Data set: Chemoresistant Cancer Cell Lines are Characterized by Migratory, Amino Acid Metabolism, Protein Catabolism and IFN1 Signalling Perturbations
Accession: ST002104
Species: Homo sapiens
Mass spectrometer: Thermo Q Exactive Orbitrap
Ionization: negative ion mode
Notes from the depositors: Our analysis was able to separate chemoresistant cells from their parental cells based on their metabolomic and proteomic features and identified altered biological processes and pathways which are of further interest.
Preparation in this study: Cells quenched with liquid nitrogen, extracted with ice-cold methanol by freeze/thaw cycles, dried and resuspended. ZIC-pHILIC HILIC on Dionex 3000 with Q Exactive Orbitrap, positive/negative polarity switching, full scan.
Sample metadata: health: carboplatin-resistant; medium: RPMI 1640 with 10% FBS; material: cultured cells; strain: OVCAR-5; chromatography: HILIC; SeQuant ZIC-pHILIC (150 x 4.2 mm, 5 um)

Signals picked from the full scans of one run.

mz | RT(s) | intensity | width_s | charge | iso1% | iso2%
864.1451 | 814 | 2.7e5 | 14 | - | - | -
181.0603 | 814 | 2.5e5 | 14 | - | - | -
217.0294 | 815 | 8.3e5 | 15 | - | - | -
759.1785 | 815 | 6.2e5 | 17 | 1 | 47 | 34
162.0487 | 815 | 2.6e5 | 16 | - | - | -
842.1638 | 816 | 1.3e6 | 12 | 1 | 47 | -
218.0489 | 816 | 7.4e5 | 13 | - | - | -
487.3050 | 816 | 4.2e5 | 18 | - | - | -
159.0659 | 816 | 2.4e5 | 15 | - | - | -
283.8009 | 816 | 7.9e5 | 5 | - | - | -
201.0378 | 816 | 5.5e5 | 20 | - | - | -
178.8149 | 816 | 4.9e5 | 51 | - | - | -
724.0206 | 816 | 2.8e5 | 14 | - | - | -
180.8126 | 816 | 2.7e5 | 14 | - | - | -
134.8545 | 816 | 2.3e5 | 21 | - | - | -
346.0552 | 817 | 4.2e5 | 15 | - | - | -
330.0805 | 817 | 3.0e5 | 15 | - | - | -
488.1616 | 817 | 3.0e5 | 10 | - | - | -
205.8116 | 817 | 2.8e5 | 7 | - | - | -
140.0715 | 818 | 8.2e5 | 13 | - | - | -
178.0718 | 820 | 3.7e5 | 9 | - | - | -
684.0826 | 821 | 1.6e6 | 16 | 1 | 32 | -
562.0342 | 821 | 4.5e5 | 14 | - | - | -
121.0405 | 821 | 3.6e5 | 24 | - | - | -
724.0755 | 822 | 3.7e5 | 14 | - | - | -
166.0432 | 824 | 2.5e5 | 27 | - | - | -
361.1350 | 825 | 4.3e5 | 9 | - | - | -
369.1204 | 826 | 1.8e6 | 11 | - | - | -
197.0217 | 827 | 1.0e6 | 14 | - | - | -
256.0952 | 828 | 2.5e6 | 13 | 1 | 9 | -
402.0774 | 828 | 8.1e5 | 13 | - | - | -
370.1406 | 828 | 6.4e5 | 9 | - | - | -
368.1249 | 828 | 3.8e5 | 11 | - | - | -
165.0190 | 828 | 3.3e5 | 46 | - | - | -
363.1502 | 828 | 3.1e5 | 9 | - | - | -
347.1191 | 828 | 3.0e5 | 8 | - | - | -
317.1090 | 828 | 2.4e5 | 13 | - | - | -
446.0416 | 828 | 2.3e5 | 11 | - | - | -
181.1005 | 828 | 2.3e5 | 7 | - | - | -
192.9879 | 829 | 9.1e5 | 14 | - | - | -
